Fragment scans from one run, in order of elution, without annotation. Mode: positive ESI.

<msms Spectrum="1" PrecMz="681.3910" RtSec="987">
<mz_values>191.067 205.093 213.124 275.124 285.153 303.278 313.179 314.179 315.199 331.189 332.193 333.204 349.204 350.199 351.196</mz_values>
<intensity_values>7 5 7 9 5 5 23 6 9 100 15 5 25 9 5</intensity_values>
</msms>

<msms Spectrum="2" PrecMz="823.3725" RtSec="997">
<mz_values>109.103 257.115 271.137 272.135 295.249 299.123 313.172 314.174 317.144 318.142 331.150 331.227 332.148 355.188 356.189 357.217 371.195 373.159 373.204 374.204 391.205 392.213 415.206 416.222 431.193 433.224 434.219 769.101 804.408 805.254 805.371 805.564 806.384 807.384 808.458</mz_values>
<intensity_values>5 5 19 5 5 6 19 5 12 7 16 7 6 13 7 5 4 13 24 10 9 5 32 18 5 51 8 5 8 7 100 12 41 15 5</intensity_values>
</msms>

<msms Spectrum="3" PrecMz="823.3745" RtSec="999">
<mz_values>110.099 245.077 271.135 272.138 295.168 311.223 313.173 317.133 331.152 338.180 355.200 356.189 359.151 373.202 374.203 391.167 391.213 397.177 415.211 416.207 433.226 433.348 434.223 686.324 709.354 709.487 731.395 745.356 803.409 803.502 805.381 805.661 806.385 807.393 807.519</mz_values>
<intensity_values>6 7 27 7 6 8 32 12 37 5 27 7 11 29 8 8 28 5 60 13 42 7 11 6 7 5 5 5 7 7 100 5 49 17 6</intensity_values>
</msms>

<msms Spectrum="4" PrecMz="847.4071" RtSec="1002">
<mz_values>83.058 123.114 227.068 245.084 247.084 295.169 313.180 317.138 317.177 337.182 355.192 355.253 356.192 359.145 373.200 374.215 391.207 391.245 397.207 398.203 415.212 416.208 433.221 434.225 525.307 769.418 770.353 811.395 811.528 812.404 813.420 829.415 830.429 831.432 832.426 832.515</mz_values>
<intensity_values>4 4 5 7 4 15 24 9 8 6 23 7 6 6 30 4 5 6 19 9 76 18 59 15 4 6 5 8 7 5 4 100 39 11 5 4</intensity_values>
</msms>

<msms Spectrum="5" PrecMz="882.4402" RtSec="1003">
<mz_values>295.154 297.113 313.185 317.141 341.126 355.195 356.200 372.197 372.317 373.204 374.225 391.206 397.205 398.195 413.202 415.215 415.373 416.213 417.220 433.229 434.223 434.292 525.340 769.381 787.394 810.513 811.420 812.395 829.418 830.418 831.418 832.451 847.340 847.441 847.636 848.436</mz_values>
<intensity_values>6 6 9 9 8 24 8 6 6 20 7 12 13 8 7 57 6 14 10 59 9 14 8 9 7 6 7 6 100 53 20 11 8 13 8 11</intensity_values>
</msms>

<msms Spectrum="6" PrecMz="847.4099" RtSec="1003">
<mz_values>245.087 257.119 285.116 287.100 295.167 299.123 313.178 314.175 317.133 327.168 337.179 355.191 359.146 373.200 374.214 391.212 397.199 398.201 415.212 416.217 433.223 434.228 638.759 647.297 661.310 769.400 769.514 811.395 811.552 812.371 829.412 829.659 830.409 830.525 831.434 831.565</mz_values>
<intensity_values>10 7 5 6 15 4 19 5 9 5 9 38 12 31 9 14 16 7 69 23 75 20 5 4 4 7 4 13 4 6 100 4 57 22 21 11</intensity_values>
</msms>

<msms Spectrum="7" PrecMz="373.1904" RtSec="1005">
<mz_values>67.054 69.068 81.069 83.084 109.101 110.102 189.154 193.079 194.094 203.067 205.086 206.096 225.130 229.086 229.124 239.113 243.100 257.120 258.135 267.171 286.185 295.169 297.184 313.180 314.182 315.196</mz_values>
<intensity_values>12 7 12 8 100 15 5 5 5 5 42 5 7 11 8 5 5 7 5 5 6 10 5 26 13 15</intensity_values>
</msms>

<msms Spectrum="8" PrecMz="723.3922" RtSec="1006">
<mz_values>191.066 203.077 213.117 227.143 234.269 257.130 275.124 291.168 295.173 297.180 299.197 313.180 315.194 315.247 317.238 331.188 332.201 349.199 350.205 357.203 358.216 373.200 374.193 391.201 391.236 589.950 627.375 628.385 645.382 663.436 687.381 687.556 688.386 705.398 706.404 707.380</mz_values>
<intensity_values>16 8 6 6 5 7 8 5 8 32 10 51 23 8 8 68 21 38 13 12 5 31 7 10 14 8 9 8 12 5 13 7 8 100 46 8</intensity_values>
</msms>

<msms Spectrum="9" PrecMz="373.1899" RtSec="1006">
<mz_values>67.054 81.069 109.101 110.112 145.109 159.080 171.083 195.156 203.070 205.084 213.132 217.085 229.090 231.106 239.103 243.115 257.150 271.147 277.157 295.147 313.178 314.188 315.195 316.202 331.191</mz_values>
<intensity_values>8 8 100 9 6 7 8 5 12 34 7 9 12 10 7 7 5 6 7 7 47 14 14 6 7</intensity_values>
</msms>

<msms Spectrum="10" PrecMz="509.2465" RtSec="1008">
<mz_values>69.068 71.086 83.106 111.118 123.114 145.089 147.076 161.095 177.053 191.071 192.078 203.069 205.089 206.090 217.084 227.108 231.105 243.154 245.128 271.207 273.147 297.198 298.202</mz_values>
<intensity_values>8 7 5 5 5 6 10 6 26 100 16 8 25 6 8 5 15 5 9 5 5 7 5</intensity_values>
</msms>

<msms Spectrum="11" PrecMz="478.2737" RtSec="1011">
<mz_values>95.087 109.100 157.062 164.078 175.073 177.090 178.095 189.093 190.087 191.108 203.103 205.088 213.133 219.099 220.103 225.134 231.098 231.136 233.116 239.148 243.138 245.172 250.935 257.154 275.185 281.190 299.201 300.202 301.209 341.224 371.975 443.242 444.298</mz_values>
<intensity_values>17 10 11 7 16 48 9 21 5 13 5 6 10 17 5 9 6 9 7 7 11 5 5 5 5 15 100 15 7 14 7 6 5</intensity_values>
</msms>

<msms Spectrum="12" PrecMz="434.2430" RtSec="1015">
<mz_values>69.070 111.117 159.079 171.042 177.055 185.058 189.056 190.056 191.071 192.071 199.110 203.073 205.087 215.106 215.138 217.087 219.103 227.105 227.141 228.144 229.125 231.102 233.084 241.125 245.077 245.114 255.166 259.133 269.191 271.198 271.240 297.185 298.189 315.193 357.202 358.212</mz_values>
<intensity_values>4 6 5 9 8 5 24 4 100 8 8 17 22 5 4 12 7 8 19 8 15 13 15 7 14 9 11 11 9 4 5 71 16 17 12 5</intensity_values>
</msms>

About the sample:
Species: Eremophila glabra
Instrument: micrOTOF-Q II
Preparation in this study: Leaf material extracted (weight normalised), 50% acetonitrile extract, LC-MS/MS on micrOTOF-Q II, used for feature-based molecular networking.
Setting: eremean
Material: leaf extract
Phylogenetic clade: h14
Study: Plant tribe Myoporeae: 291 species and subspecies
